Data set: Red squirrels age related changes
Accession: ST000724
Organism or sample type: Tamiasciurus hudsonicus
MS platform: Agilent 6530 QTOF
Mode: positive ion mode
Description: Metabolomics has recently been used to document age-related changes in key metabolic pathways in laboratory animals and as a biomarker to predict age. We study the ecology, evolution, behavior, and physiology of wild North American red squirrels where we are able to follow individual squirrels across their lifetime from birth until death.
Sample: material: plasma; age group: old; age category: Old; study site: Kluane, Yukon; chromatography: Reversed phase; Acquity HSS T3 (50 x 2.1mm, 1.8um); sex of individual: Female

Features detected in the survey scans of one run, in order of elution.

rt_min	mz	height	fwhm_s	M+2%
8.37	266.140	3.5e3	5	-
8.37	185.116	3.4e3	5	-
8.46	157.086	1.8e4	5	-
8.48	175.097	5.6e3	5	-
8.60	176.071	1.3e4	4	-
8.64	412.211	7.9e3	8	-
8.64	213.567	3.2e3	9	-
8.64	434.193	5.6e3	4	-
8.64	431.102	5.1e3	10	-
8.64	183.069	4.9e3	8	-
8.65	386.637	7.2e3	7	-
8.66	366.127	1.8e4	7	-
8.66	313.141	9.3e3	6	-
8.66	271.086	7.8e3	5	-
8.66	447.075	3.3e3	8	-
8.67	539.193	2.0e4	6	-
8.67	299.165	1.3e4	5	-
8.67	385.107	8.7e3	5	-
8.67	297.149	7.6e3	6	-
8.67	347.150	7.5e3	6	9
8.67	240.145	7.1e3	5	-
8.67	885.334	6.0e3	4	-
8.67	237.128	5.8e3	5	-
8.67	221.133	5.3e3	5	-
8.67	747.210	4.8e3	6	-
8.67	737.255	4.3e3	6	36
8.67	675.279	3.8e3	4	-
8.67	255.125	3.5e3	5	-
8.68	301.145	7.1e3	6	-
8.69	203.079	5.4e3	10	-
8.70	182.566	1.8e4	9	-
8.70	431.105	5.2e3	8	-
8.71	427.090	8.7e3	8	34
8.71	212.088	6.7e3	8	-
8.71	773.233	4.3e3	7	48
8.72	234.080	8.6e3	10	-
8.72	181.085	3.6e3	8	-
8.73	277.106	3.5e3	6	-
8.74	213.110	4.0e3	8	-
8.74	269.138	9.1e3	3	-
8.74	211.096	6.5e3	5	-
8.75	225.111	4.3e3	5	-
8.76	228.064	4.5e3	6	-
8.78	223.095	8.5e3	5	-
8.78	131.051	3.3e3	5	-
8.79	206.082	3.3e3	6	-
8.79	201.112	3.6e3	5	-
8.81	335.091	3.3e3	6	-
8.83	313.110	4.7e3	4	-
8.83	256.191	4.6e3	5	-
8.87	432.282	1.2e4	4	4
8.87	415.254	8.8e3	4	-
8.90	241.106	3.9e3	9	-
9.06	143.107	6.6e3	5	-
9.07	125.096	5.6e3	5	-
9.08	285.149	1.9e4	5	-
9.08	241.158	8.8e3	5	-
9.08	183.099	8.7e3	5	-
9.08	235.088	6.5e3	5	-
9.08	205.569	3.5e3	5	-
9.09	366.192	2.2e4	4	-
9.09	719.303	8.2e3	4	13
9.09	349.165	4.5e3	4	9
9.09	272.186	9.7e3	5	6
9.24	241.621	3.5e3	5	-
9.45	212.093	4.1e3	5	-
9.59	476.307	1.1e4	4	-
9.59	459.281	8.1e3	5	-
9.59	181.084	3.4e3	9	-
9.69	209.080	7.4e3	5	-
9.70	174.149	3.7e3	6	-
9.74	244.191	9.9e3	5	-
9.78	213.110	4.2e3	5	-
9.88	241.106	3.5e3	6	-
9.95	195.100	4.0e3	5	-
10.06	186.149	6.1e3	5	-
10.08	199.129	7.9e3	5	-
10.14	267.122	6.6e3	5	-
10.19	199.095	4.2e3	8	-
10.21	213.111	4.7e3	5	-
10.22	525.290	2.1e4	4	6
10.22	520.334	1.0e4	4	-
10.22	503.307	6.8e3	4	-
10.24	163.133	1.5e4	5	-
10.24	107.070	4.6e3	6	-
10.28	197.080	9.4e3	5	-
10.28	211.096	3.5e3	6	-
10.30	220.137	5.2e3	5	-
10.31	195.100	8.6e3	5	-
10.40	207.159	6.7e3	5	-
10.40	131.106	3.4e3	6	-
10.43	267.125	3.7e3	7	-
10.54	207.158	5.1e3	5	-
10.55	229.141	2.0e4	5	-
10.61	190.087	1.5e4	6	-
10.62	130.066	3.6e3	7	-
10.65	169.122	4.2e3	6	-
10.66	227.126	9.8e3	5	-
10.66	260.025	3.9e3	4	-
10.66	184.992	3.4e3	7	-
10.69	260.023	4.0e3	3	-
10.72	497.142	6.7e3	5	8
10.73	299.129	5.8e3	5	-
10.76	186.149	1.2e4	5	-
10.80	569.315	1.5e4	4	6
10.80	564.361	6.8e3	4	-
10.80	547.333	5.7e3	4	-
10.80	296.153	5.2e3	4	-
10.83	233.079	7.5e3	5	-
10.83	179.104	6.3e3	5	-
10.84	285.096	1.6e4	5	-
10.84	171.149	3.7e3	6	-
10.85	392.704	8.3e3	4	-
10.87	337.127	7.5e3	5	-
10.87	315.145	6.7e3	5	-
10.89	247.095	5.6e3	5	-
10.95	206.139	9.9e3	6	-
10.95	153.092	3.8e3	5	-
10.96	189.112	1.6e4	6	-
10.96	227.062	7.8e3	6	-
10.96	415.165	7.3e3	4	8
10.96	284.058	6.5e3	5	-
10.96	421.180	6.1e3	4	-
10.96	97.102	5.7e3	5	-
10.96	268.087	5.4e3	6	-
10.96	603.269	5.0e3	4	-
10.96	283.052	3.6e3	5	-
10.97	125.096	1.4e4	5	-
10.97	134.547	1.0e4	5	-
10.97	233.077	5.2e3	5	-
10.97	203.128	4.1e3	5	-
10.97	213.105	3.3e3	7	-
10.97	245.097	3.3e3	4	-
11.05	246.023	4.6e3	7	-
11.05	189.023	4.8e3	5	-
11.14	251.126	1.4e4	6	-
11.14	218.139	4.4e3	7	-
11.14	229.143	3.9e3	6	-
11.14	184.993	3.6e3	35	-
11.14	269.136	3.3e3	6	-
11.15	201.112	9.4e3	7	-
11.15	211.130	4.1e3	4	-
11.20	252.631	4.8e3	5	-
11.20	253.136	3.4e3	6	-
11.21	250.144	3.9e3	5	-
11.24	169.122	7.6e3	5	-
11.25	151.052	1.0e4	5	6
11.26	227.126	2.0e4	9	-
11.27	155.107	7.8e3	7	-
11.29	195.099	1.2e4	8	-
11.29	230.097	5.4e3	5	-
11.32	217.048	2.2e4	5	2
11.32	163.040	9.5e3	5	-
11.32	318.166	6.0e3	4	-
11.32	608.385	3.8e3	5	-
11.32	307.174	3.3e3	5	-
11.33	613.341	7.3e3	4	9
11.43	184.994	3.7e3	9	-
11.51	229.142	6.8e3	5	-
11.56	258.207	5.0e3	5	-
11.58	197.116	7.5e3	6	-
11.58	267.125	4.5e3	5	-
11.59	139.112	5.5e3	5	-
11.59	157.122	5.5e3	5	-
11.60	209.117	4.5e3	6	-
11.63	125.096	4.8e3	6	-
11.64	140.056	5.8e3	5	-
11.65	76.040	7.8e3	5	-
11.65	429.174	6.4e3	4	8
11.67	374.254	8.5e3	5	-
11.68	184.992	3.5e3	16	-
11.74	267.123	6.4e3	4	-
11.78	286.201	4.3e3	5	-
11.80	340.180	5.1e3	4	-
11.80	657.366	3.3e3	5	-
11.85	184.991	3.4e3	5	-
11.86	191.085	9.0e3	6	-
11.86	213.067	5.4e3	5	-
11.92	548.314	6.2e3	5	13
11.93	300.217	3.5e3	5	-
11.93	143.106	3.3e3	6	-
11.94	183.100	5.4e3	6	-
11.95	184.993	3.8e3	26	-
11.96	267.126	4.6e3	3	-
11.97	230.175	1.9e4	5	-
11.98	211.133	3.3e3	7	-
12.03	258.206	5.5e3	5	-
12.03	297.169	5.4e3	8	-
12.04	267.122	1.1e4	7	-
12.05	273.654	1.4e4	5	-
12.05	361.143	5.3e3	5	-
12.05	227.128	4.6e3	22	-
12.10	207.100	4.3e3	7	-
12.10	504.253	3.3e3	5	14
12.16	300.217	1.7e4	5	5
12.23	362.193	4.3e3	4	-
12.25	297.167	4.0e3	6	22
12.27	143.962	3.9e3	5	-
12.28	209.116	1.1e4	23	-
12.29	151.076	8.8e3	10	-
12.31	249.112	9.5e3	5	-
12.31	227.129	3.7e3	6	-
12.33	183.102	3.3e3	6	-
12.34	223.095	8.5e3	5	-
12.43	107.029	3.2e3	276	-
12.46	155.107	1.0e4	5	-
12.46	437.180	4.6e3	5	-
12.46	319.118	4.5e3	6	-
12.46	188.165	2.1e4	5	-
12.46	195.100	1.8e4	5	-
12.46	142.159	3.8e3	6	-
12.54	520.249	8.1e3	5	15
12.64	384.205	3.8e3	4	-
12.77	225.115	3.9e3	4	-
12.84	299.112	9.5e3	4	-
12.86	175.112	6.7e3	6	-
12.87	477.254	3.8e3	5	-
12.91	253.142	3.5e3	7	-
12.94	143.960	5.4e3	125	-
12.95	97.969	5.6e3	244	-
12.96	171.138	9.0e3	5	-
12.96	118.552	5.6e3	5	-
12.96	221.118	3.3e3	9	-
12.97	157.123	9.7e3	8	-
13.00	197.115	7.1e3	8	-
13.01	139.112	6.8e3	6	-
13.02	564.309	3.5e3	5	-
13.03	209.117	3.5e3	9	-
13.09	211.130	7.5e3	11	-
13.17	355.140	4.8e3	4	-
13.19	225.111	1.1e4	7	-
13.19	314.233	7.2e3	6	-
13.19	185.117	5.5e3	6	-
13.19	233.093	4.4e3	9	-
13.19	409.185	4.2e3	5	-
13.26	331.201	3.2e3	6	46
13.29	273.655	3.3e3	5	-
13.32	177.090	4.1e3	6	-
13.33	155.106	4.5e3	5	-
13.34	203.105	6.7e3	5	-
13.34	155.108	3.6e3	7	-
13.36	181.122	5.6e3	6	-
13.40	399.164	1.4e4	4	-
13.48	190.127	4.8e3	4	-
13.60	361.202	7.2e3	6	-
13.60	297.168	4.1e3	11	-
13.61	253.141	7.8e3	5	14
13.61	171.555	7.5e3	5	-
13.61	547.231	8.4e3	4	-
13.61	299.184	3.6e3	16	-
13.61	192.070	3.6e3	5	-
13.62	217.123	3.3e3	5	-
13.66	273.655	6.3e3	6	-
13.67	197.116	7.6e3	6	-
13.69	195.100	9.3e3	7	-
13.69	267.158	3.6e3	22	-
13.70	236.072	1.1e4	5	-
13.70	223.131	7.5e3	5	-
13.70	214.090	7.3e3	5	-
13.71	183.138	3.9e3	5	-
13.71	249.149	3.8e3	4	-
13.72	277.042	1.3e4	6	-
13.73	230.050	2.0e4	6	-
13.73	139.019	6.1e3	6	-
13.73	355.064	4.0e3	4	-
13.74	246.022	1.9e4	6	-
13.74	151.076	1.7e4	5	-
13.74	339.092	1.6e4	4	-
13.74	380.118	1.3e4	4	-
13.74	97.990	9.7e3	8	-
13.74	235.029	8.7e3	6	-
13.74	190.563	8.6e3	5	-
13.74	276.055	6.6e3	7	-
13.74	287.050	6.4e3	7	-
13.74	189.023	6.3e3	6	-
13.74	357.131	6.2e3	5	-
13.74	396.090	6.0e3	4	-
13.74	489.159	4.9e3	4	-
13.74	289.050	4.5e3	6	-
13.74	271.131	4.0e3	6	-
13.74	395.085	3.7e3	5	-
13.74	271.079	3.3e3	6	-
13.74	382.206	3.2e3	6	-
13.75	136.043	6.8e3	7	-
13.75	253.068	5.0e3	6	-
13.76	209.116	1.1e4	11	-
13.76	187.133	4.4e3	6	-
13.76	180.102	4.3e3	5	-
13.76	169.123	4.1e3	21	-
13.76	295.155	3.5e3	8	-
13.77	253.142	3.7e3	6	-
13.86	241.142	1.4e4	25	-
13.90	158.007	3.3e3	89	-
13.91	225.113	1.1e4	6	-
14.03	185.153	3.4e3	14	-
14.06	299.184	4.1e3	11	-
14.07	223.131	5.6e3	6	21
14.08	265.143	3.3e3	14	-
14.09	253.142	5.9e3	7	-
14.11	213.147	3.8e3	5	-
14.12	139.112	7.8e3	19	-
14.12	459.239	5.2e3	5	-
14.12	441.230	3.7e3	5	-
14.13	283.205	6.0e3	5	-
14.13	517.241	5.8e3	5	-
14.13	441.226	3.4e3	6	-
14.15	236.127	1.6e4	5	-
14.15	314.233	5.2e3	5	-
14.16	273.654	3.3e3	5	-
14.16	564.309	6.6e3	11	-
14.17	451.194	3.7e3	6	-
14.18	263.127	3.4e3	7	-
14.20	221.116	5.9e3	6	-
14.25	327.179	3.5e3	16	-
14.26	295.153	3.8e3	11	-
14.32	241.142	8.6e3	8	-
14.32	193.123	3.6e3	20	-
14.33	209.118	6.3e3	32	-
14.35	223.132	3.5e3	26	-
14.36	237.112	5.6e3	4	-
14.37	248.168	1.4e4	5	-
14.38	231.143	4.0e3	5	-
14.39	285.111	1.6e4	5	4
14.39	263.129	9.0e3	5	-
14.46	163.112	1.3e4	6	-
14.47	270.660	5.2e3	10	-
14.55	251.127	5.1e3	5	-
14.62	564.296	3.4e3	5	19
14.64	265.113	4.9e3	3	-
14.67	214.180	6.9e3	5	-
14.67	268.188	5.8e3	6	-
14.67	236.162	3.4e3	6	-
14.67	253.142	1.0e4	6	-
14.70	263.127	7.5e3	6	-
14.70	184.991	5.0e3	165	-
14.70	223.133	4.1e3	5	-
14.71	241.144	4.3e3	6	-
14.72	261.111	1.2e4	6	-
14.75	172.977	1.3e4	677	-
14.77	259.131	3.7e3	6	-
14.78	358.260	8.0e3	5	-
14.80	191.164	6.7e3	7	-
14.81	115.112	3.7e3	7	-
14.82	245.081	1.5e4	5	-
14.82	265.111	6.6e3	3	-
14.82	149.022	9.4e3	5	-
14.82	223.102	6.0e3	3	-
14.83	570.341	1.2e4	7	7
14.83	59.050	4.9e3	7	-
14.86	216.196	5.2e3	4	-
14.86	238.178	5.2e3	5	-
14.96	182.985	9.7e3	689	-
14.97	239.131	5.4e3	5	-
15.02	209.119	5.0e3	8	-
15.07	570.340	9.9e3	9	10
15.07	448.306	6.3e3	5	-
15.10	239.127	1.4e4	5	-
15.10	199.134	6.3e3	6	-
15.12	363.227	4.9e3	5	-
15.12	143.960	6.0e3	127	-
15.13	233.151	5.7e3	6	-
15.16	295.155	3.3e3	13	-
15.17	245.079	1.8e4	5	-
15.17	177.055	6.3e3	5	-
15.17	235.133	3.6e3	8	-
15.18	375.213	3.7e3	6	-
15.22	230.096	9.9e3	5	11
15.22	301.216	7.6e3	5	-
15.22	316.110	5.1e3	5	-
15.22	248.186	1.8e4	6	-
15.22	135.057	1.6e4	6	-
15.22	548.316	1.2e4	5	14
15.22	195.138	8.1e3	6	-
15.22	347.186	5.2e3	6	-
15.22	269.113	5.1e3	5	-
15.22	483.294	5.1e3	4	-
15.22	135.114	3.9e3	6	-
15.22	330.078	3.7e3	6	-
15.23	315.113	2.2e4	6	-
15.23	250.134	1.8e4	4	-
15.23	255.154	9.3e3	11	-
15.23	499.259	8.6e3	4	-
15.23	331.085	7.7e3	6	28
15.23	275.125	5.5e3	4	-
15.23	153.127	5.5e3	6	-
15.32	293.176	4.1e3	5	-
15.33	369.154	1.0e4	5	-
15.33	261.655	7.1e3	6	-
15.35	344.244	3.7e3	8	-
15.45	180.136	1.4e4	6	-
15.46	209.119	3.4e3	11	-
15.46	223.132	3.3e3	14	-
15.47	233.153	3.5e3	6	-
15.47	267.159	3.3e3	7	-
15.52	271.155	3.7e3	5	-
15.57	230.097	3.5e3	6	-
15.57	228.160	2.0e4	6	-
15.62	347.221	7.8e3	5	-
15.62	369.203	3.3e3	6	-
15.64	328.249	1.1e4	6	-
